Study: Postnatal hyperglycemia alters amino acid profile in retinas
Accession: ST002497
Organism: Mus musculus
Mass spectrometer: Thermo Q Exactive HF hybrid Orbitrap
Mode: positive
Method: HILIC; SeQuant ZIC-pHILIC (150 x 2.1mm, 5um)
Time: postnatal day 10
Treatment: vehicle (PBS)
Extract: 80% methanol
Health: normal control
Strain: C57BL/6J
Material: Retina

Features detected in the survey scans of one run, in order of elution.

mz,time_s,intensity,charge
154.063,284,6.3e4,-
194.092,285,3.8e4,-
153.031,286,1.1e5,-
206.048,286,9.8e4,-
248.177,286,4.4e4,-
143.154,286,3.1e4,-
131.016,288,2.1e5,1
161.092,288,9.1e4,-
170.117,288,5.7e4,-
188.128,288,5.6e4,-
186.149,288,4.7e4,-
203.139,288,4.7e4,-
187.096,288,4.1e4,-
251.091,288,3.4e4,-
205.064,289,4.1e5,-
102.038,289,2.2e5,-
85.011,289,2.0e5,-
159.014,289,1.1e5,-
303.199,289,6.8e4,-
144.928,289,5.1e4,-
240.142,289,4.1e4,-
180.044,289,3.2e4,-
149.042,290,7.1e4,-
246.241,290,6.9e4,-
115.051,290,6.8e4,-
169.097,292,5.8e4,-
176.037,293,2.0e5,1
170.092,294,5.7e4,-
179.104,294,3.4e4,-
302.196,296,3.6e5,-
116.071,296,2.3e5,1
84.045,296,4.0e4,-
263.139,296,3.4e4,-
146.081,296,3.2e4,-
148.097,297,1.3e5,-
256.059,297,6.7e4,-
256.115,297,3.4e4,-
212.033,297,3.4e4,-
296.051,298,3.1e4,-
147.076,301,5.1e4,-
234.133,303,2.2e5,-
230.060,303,7.5e4,-
246.098,303,4.3e4,-
87.056,304,4.9e4,-
134.081,309,2.0e5,-
147.030,309,3.8e4,-
188.092,309,3.2e4,-
218.084,311,6.6e4,-
100.022,311,4.1e4,-
106.087,312,5.2e4,-
124.087,315,2.3e5,-
81.034,315,5.1e4,-
313.038,315,4.8e4,-
271.074,315,4.5e4,-
148.023,315,3.3e4,-
273.045,317,1.9e5,1
204.123,317,1.4e5,1
308.085,317,1.3e5,1
244.154,317,1.0e5,1
251.064,317,1.0e5,-
229.082,317,8.0e4,-
150.034,317,5.9e4,-
154.061,318,1.4e5,-
99.045,318,4.7e4,-
102.055,319,2.4e5,-
124.040,319,9.0e4,-
117.055,319,6.0e4,-
462.152,319,5.0e4,1
294.254,319,3.3e4,-
286.103,321,2.3e5,-
113.071,321,7.0e4,-
168.065,321,5.4e4,-
142.086,321,4.8e4,-
155.081,321,3.4e4,-
204.032,323,5.6e4,-
129.066,323,3.6e4,-
229.155,324,3.6e5,1
160.133,324,3.8e4,-
241.104,325,5.4e4,-
206.081,325,5.4e4,-
183.102,327,8.6e4,1
219.080,330,2.1e5,1
305.085,330,4.7e4,-
423.084,330,3.0e4,-
211.996,331,2.7e5,1
151.061,331,2.2e5,-
232.089,331,1.2e5,-
251.989,331,7.9e4,-
240.102,331,5.8e4,-
169.061,331,3.7e4,-
75.056,331,3.3e4,-
222.079,331,3.1e4,-
160.043,332,4.7e4,-
253.023,334,3.9e4,-
283.103,335,1.8e5,1
312.130,335,9.5e4,1
189.123,335,9.1e4,-
242.222,335,9.0e4,1
324.023,335,6.8e4,-
269.160,335,5.6e4,-
